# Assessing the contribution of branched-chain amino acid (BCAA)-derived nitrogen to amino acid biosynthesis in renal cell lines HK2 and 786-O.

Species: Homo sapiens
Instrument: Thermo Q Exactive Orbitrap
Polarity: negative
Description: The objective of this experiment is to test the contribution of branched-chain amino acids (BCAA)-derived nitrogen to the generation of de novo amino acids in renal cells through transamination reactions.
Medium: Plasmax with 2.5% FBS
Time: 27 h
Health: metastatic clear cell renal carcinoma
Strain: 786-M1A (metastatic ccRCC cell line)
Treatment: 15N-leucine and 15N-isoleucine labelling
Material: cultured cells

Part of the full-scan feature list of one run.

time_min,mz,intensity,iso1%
21.01,107.934,2.8e5,-
21.01,80.917,2.1e5,-
21.01,89.024,2.1e5,-
21.01,250.947,5.2e4,-
21.08,129.092,4.6e5,-
21.10,80.917,2.5e5,-
21.12,117.928,1.6e5,-
21.18,121.029,6.6e5,-
21.18,105.936,6.4e5,-
21.18,78.919,2.1e5,-
21.20,80.917,2.7e5,-
21.20,98.024,2.5e5,-
21.20,284.267,5.3e4,-
21.22,157.123,8.6e5,-
21.22,146.965,6.8e5,-
21.22,129.055,1.7e5,-
21.22,126.905,7.9e4,-
21.25,138.019,4.7e5,-
21.25,107.934,3.3e5,-
21.29,146.965,9.1e5,-
21.29,235.121,8.6e4,-
21.31,107.934,5.2e5,-
21.33,121.029,6.2e5,-
21.33,98.024,2.4e5,-
21.35,144.975,5.1e5,3
21.40,78.919,2.2e5,-
21.40,142.917,1.9e5,-
21.40,286.238,5.2e4,-
21.42,140.919,1.9e5,-
21.44,157.123,8.8e5,-
21.44,144.975,4.9e5,-
21.44,129.092,4.9e5,-
21.44,85.029,1.9e5,-
21.44,129.055,1.6e5,-
21.46,146.965,9.4e5,-
21.48,107.934,5.2e5,-
21.53,121.029,6.3e5,-
21.55,138.019,5.0e5,-
21.55,80.917,2.7e5,-
21.57,78.919,2.1e5,-
21.57,76.970,1.7e5,-
21.59,169.849,7.8e5,-
21.59,123.902,7.7e5,-
21.59,96.969,5.4e5,-
21.63,80.917,2.5e5,-
21.63,120.972,1.7e5,-
21.63,171.968,5.5e4,-
21.63,268.739,5.2e4,-
21.65,107.934,5.7e5,-
21.65,144.975,4.9e5,-
21.65,125.900,2.7e5,-
21.70,157.123,8.7e5,-
21.72,138.019,5.2e5,-
21.74,156.942,4.1e5,-
21.76,78.919,1.9e5,-
21.76,337.905,5.0e4,-
21.81,121.029,6.2e5,-
21.81,219.164,6.7e4,-
21.83,205.159,2.9e5,15
21.85,157.123,8.7e5,-
21.85,107.934,5.9e5,-
21.85,129.092,4.9e5,-
21.85,76.970,1.8e5,-
21.87,308.882,6.8e4,-
21.89,138.019,4.9e5,-
21.91,157.123,9.1e5,-
22.00,144.975,4.9e5,-
22.04,146.965,8.8e5,-
22.04,361.863,5.9e4,-
22.07,98.024,2.4e5,-
22.17,107.934,5.7e5,-
22.26,157.123,8.9e5,-
22.26,78.919,1.6e5,-
22.26,76.970,1.5e5,-
22.37,129.092,4.8e5,-
22.41,116.928,3.7e5,-
22.43,138.019,5.1e5,-
22.45,94.992,3.5e5,-
22.47,219.164,8.2e4,-
22.50,157.123,8.8e5,-
22.50,107.934,5.5e5,-
22.52,121.029,6.2e5,-
22.54,118.918,1.1e5,-
22.56,138.019,5.0e5,-
22.60,76.970,1.4e5,-
22.63,96.969,3.6e5,-
22.67,447.832,6.2e4,-
22.69,157.123,9.1e5,-
22.69,144.975,4.9e5,-
22.71,129.092,5.1e5,-
22.71,118.918,1.2e5,-
22.73,146.965,8.0e5,-
22.73,123.902,7.7e5,-
22.73,84.009,4.6e5,-
22.78,76.970,1.5e5,-
22.84,311.891,8.0e4,-
22.86,121.029,6.2e5,-
22.86,76.970,1.4e5,-
22.93,94.993,2.6e5,-
22.93,414.846,5.6e4,-
22.97,76.970,1.3e5,-
22.97,78.919,1.3e5,-
22.99,157.123,9.3e5,-
22.99,144.975,4.8e5,-
23.03,98.024,2.4e5,-
23.12,157.123,9.2e5,-
23.12,138.019,5.3e5,-
23.14,107.934,5.8e5,-
23.14,116.928,3.1e5,-
23.14,94.993,2.4e5,-
23.14,118.918,8.5e4,-
23.16,96.969,3.1e5,-
23.23,76.970,1.6e5,-
23.25,102.056,1.9e5,-
23.27,85.029,2.0e5,-
23.29,144.975,5.1e5,-
23.31,157.123,9.2e5,-
23.36,102.056,1.8e5,-
23.38,118.918,5.6e4,-
23.49,219.166,8.0e4,-
23.51,96.969,2.6e5,-
23.53,94.993,1.9e5,-
23.53,76.970,1.5e5,-
23.55,146.965,7.0e5,-
23.55,118.918,6.4e4,-
23.57,121.029,6.0e5,-
23.59,138.019,5.4e5,-
23.59,144.975,4.6e5,-
23.59,103.999,2.3e5,-
23.62,107.934,6.0e5,-
23.62,125.900,2.7e5,-
23.64,129.092,5.0e5,-
23.66,76.970,1.5e5,-
23.70,107.934,5.8e5,-
23.70,116.928,3.1e5,-
23.72,96.969,2.6e5,-
23.77,157.123,9.3e5,-
23.77,85.029,1.9e5,-
23.81,118.918,6.3e4,-
23.83,98.024,2.2e5,-
23.85,125.900,2.5e5,-
23.87,107.934,6.0e5,-
23.90,116.928,2.7e5,-
23.90,103.999,2.6e5,-
23.90,94.993,1.6e5,-
23.92,144.975,4.6e5,-
23.96,123.902,6.9e5,-
23.96,118.918,5.4e4,-
23.98,144.975,4.5e5,-
23.98,96.969,2.5e5,-
23.98,76.970,1.8e5,-
24.07,103.999,2.5e5,-
24.11,96.969,2.5e5,-
24.13,107.934,5.3e5,-
24.15,76.970,1.6e5,-
24.17,157.123,9.6e5,-
24.17,144.975,4.4e5,-
24.20,102.056,1.9e5,-
24.22,146.965,7.3e5,-
24.22,118.918,5.2e4,-
24.24,138.019,5.5e5,-
24.24,94.993,1.3e5,-
24.26,129.092,5.0e5,-
24.26,76.970,1.6e5,-
24.28,144.975,4.5e5,-
24.30,103.999,2.7e5,-
24.39,107.934,5.1e5,-
24.39,129.092,4.9e5,-
24.41,121.029,6.3e5,-
24.43,146.965,6.8e5,-
24.43,94.993,1.1e5,-
24.46,107.934,5.3e5,-
24.46,103.999,3.2e5,-
24.46,116.928,2.8e5,-
24.48,144.975,4.7e5,-
24.48,76.970,1.6e5,-
24.50,129.092,5.1e5,-
24.52,103.999,3.0e5,-
24.63,157.123,9.3e5,-
24.74,85.029,2.1e5,-
24.76,146.965,6.4e5,-
24.76,121.029,5.8e5,-
24.78,144.975,4.3e5,-
24.78,103.999,3.3e5,-
24.78,76.970,1.6e5,-
24.80,116.928,2.5e5,-
24.82,157.123,8.7e5,-
24.91,85.029,1.8e5,-
